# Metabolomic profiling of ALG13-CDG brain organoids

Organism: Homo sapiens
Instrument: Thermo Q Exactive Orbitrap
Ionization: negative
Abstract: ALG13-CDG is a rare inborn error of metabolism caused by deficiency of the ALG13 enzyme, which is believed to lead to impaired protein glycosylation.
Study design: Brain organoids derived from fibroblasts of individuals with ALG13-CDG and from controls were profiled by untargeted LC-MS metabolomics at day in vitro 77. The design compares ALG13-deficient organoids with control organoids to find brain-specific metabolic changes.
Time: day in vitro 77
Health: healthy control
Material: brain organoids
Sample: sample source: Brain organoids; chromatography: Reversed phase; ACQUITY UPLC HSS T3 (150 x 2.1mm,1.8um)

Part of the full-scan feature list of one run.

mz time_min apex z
273.966 14.07 9.4e6 1
174.037 14.07 4.0e6 1
371.070 14.07 1.1e6 1
132.030 14.07 8.4e5 -
115.921 14.08 1.5e7 -
119.035 14.08 5.3e6 -
114.020 14.08 3.8e6 -
88.040 14.08 2.4e6 -
175.038 14.08 2.0e6 1
112.040 14.08 1.9e6 1
196.023 14.08 1.4e6 -
349.088 14.08 6.8e5 -
174.033 14.08 6.4e5 -
174.045 14.09 3.9e6 -
156.030 14.09 2.1e6 1
133.017 14.09 9.0e5 -
312.069 14.09 8.7e5 1
149.024 14.09 7.6e5 -
128.035 14.10 2.3e6 -
134.895 14.10 5.7e5 -
117.044 14.11 6.1e5 -
628.056 14.12 1.4e6 1
218.140 14.14 4.7e6 -
127.077 14.14 1.7e6 -
174.048 14.14 5.9e5 -
145.014 14.15 1.3e7 -
128.035 14.15 3.4e6 -
144.067 14.15 2.5e6 -
287.981 14.15 2.4e6 1
195.008 14.15 1.3e6 -
210.038 14.15 1.3e6 -
115.921 14.16 1.6e7 -
170.046 14.16 1.3e6 1
174.047 14.16 6.7e5 -
270.059 14.17 7.0e5 -
174.046 14.18 1.4e6 -
188.061 14.19 6.0e5 -
141.017 14.20 1.4e7 -
152.986 14.20 2.4e6 -
130.051 14.21 1.3e7 -
202.108 14.21 8.8e6 -
98.061 14.22 1.2e6 -
101.024 14.23 1.1e7 -
176.039 14.23 1.0e7 1
212.075 14.24 1.2e7 -
190.018 14.25 1.5e7 1
202.108 14.25 1.1e7 -
175.044 14.26 1.2e7 -
115.042 14.26 6.2e5 -
206.046 14.29 3.4e6 1
145.051 14.29 2.8e6 -
238.072 14.29 1.1e6 -
254.103 14.29 6.9e5 -
202.108 14.30 1.4e7 -
100.041 14.30 1.8e6 -
192.014 14.30 7.7e5 -
145.011 14.30 5.5e5 -
244.939 14.31 4.3e6 -
149.009 14.31 1.7e6 -
145.012 14.33 6.4e5 -
116.929 14.34 1.4e7 -
212.075 14.34 1.3e7 -
200.950 14.34 1.6e6 -
283.043 14.34 6.5e5 -
313.017 14.36 1.1e6 -
227.017 14.37 9.3e5 -
166.996 14.38 6.8e6 1
136.077 14.38 5.8e5 -
218.067 14.39 3.8e6 1
118.999 14.40 1.1e6 -
189.077 14.40 5.7e5 -
116.929 14.42 1.4e7 -
212.075 14.42 1.4e7 -
168.981 14.43 1.3e7 1
143.035 14.44 2.4e6 1
248.999 14.45 5.8e5 -
220.065 14.45 1.8e6 1
588.076 14.46 1.2e6 1
116.929 14.49 1.6e7 -
393.072 14.49 2.1e6 1
243.051 14.52 6.8e5 -
116.929 14.54 1.6e7 -
115.004 14.55 1.1e7 -
172.958 14.55 1.7e6 -
130.087 14.55 5.8e5 -
159.030 14.59 3.4e6 1
232.028 14.59 1.0e6 -
197.007 14.59 9.6e5 -
223.020 14.60 1.1e6 1
158.119 14.61 4.2e6 -
131.071 14.61 1.8e6 1
71.014 14.61 6.5e5 -
96.960 14.62 1.4e7 -
130.051 14.62 1.1e7 -
138.971 14.62 7.6e5 -
88.041 14.63 1.3e6 -
215.995 14.63 1.3e6 -
201.077 14.64 5.8e5 -
131.054 14.65 6.3e5 -
294.938 14.65 5.9e5 -
